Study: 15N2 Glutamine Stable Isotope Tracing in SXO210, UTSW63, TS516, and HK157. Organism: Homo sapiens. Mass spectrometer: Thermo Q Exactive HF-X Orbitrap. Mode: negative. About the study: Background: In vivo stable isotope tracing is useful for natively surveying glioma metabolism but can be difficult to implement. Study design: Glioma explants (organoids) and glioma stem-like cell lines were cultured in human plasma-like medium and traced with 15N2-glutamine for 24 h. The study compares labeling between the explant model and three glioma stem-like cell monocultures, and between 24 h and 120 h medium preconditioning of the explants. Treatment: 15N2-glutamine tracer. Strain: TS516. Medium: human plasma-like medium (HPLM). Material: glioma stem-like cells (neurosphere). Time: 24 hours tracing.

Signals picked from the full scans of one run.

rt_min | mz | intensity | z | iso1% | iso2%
7.50 | 147.996 | 7.8e4 | - | - | -
7.50 | 526.071 | 7.6e4 | - | - | -
7.50 | 170.018 | 7.4e4 | - | - | -
7.50 | 417.002 | 7.4e4 | - | - | -
7.50 | 191.067 | 7.0e4 | - | - | -
7.50 | 430.978 | 6.9e4 | - | - | -
7.50 | 205.052 | 6.6e4 | - | - | -
7.50 | 214.044 | 6.3e4 | - | - | -
7.50 | 341.150 | 6.2e4 | - | - | -
7.50 | 165.005 | 5.7e4 | - | - | -
7.50 | 202.083 | 5.4e4 | - | - | -
7.50 | 137.986 | 5.4e4 | - | - | -
7.50 | 137.024 | 5.2e4 | - | - | -
7.50 | 164.994 | 5.1e4 | - | - | -
7.50 | 152.996 | 5.0e4 | - | - | -
7.50 | 401.028 | 4.9e4 | - | - | -
7.50 | 319.912 | 4.4e4 | - | - | -
7.50 | 265.103 | 4.3e4 | - | - | -
7.50 | 318.096 | 3.9e4 | - | - | -
7.50 | 127.076 | 3.7e4 | - | - | -
7.50 | 488.937 | 3.6e4 | - | - | -
7.52 | 212.065 | 4.2e5 | - | - | -
7.52 | 320.072 | 3.3e5 | - | - | -
7.52 | 228.039 | 1.7e5 | - | - | -
7.52 | 205.991 | 1.7e5 | - | - | -
7.52 | 85.029 | 1.0e5 | - | - | -
7.52 | 347.103 | 8.8e4 | - | - | -
7.52 | 294.991 | 8.8e4 | - | - | -
7.52 | 126.031 | 8.7e4 | - | - | -
7.52 | 373.020 | 8.4e4 | - | - | -
7.52 | 168.036 | 8.3e4 | - | - | -
7.52 | 321.069 | 8.2e4 | - | - | -
7.52 | 127.015 | 8.1e4 | - | - | -
7.52 | 119.037 | 7.8e4 | - | - | -
7.52 | 131.059 | 7.5e4 | - | - | -
7.52 | 605.190 | 5.7e4 | - | - | -
7.52 | 119.059 | 5.4e4 | - | - | -
7.52 | 297.108 | 4.9e4 | - | - | -
7.52 | 663.149 | 4.6e4 | - | - | -
7.52 | 209.010 | 3.8e4 | - | - | -
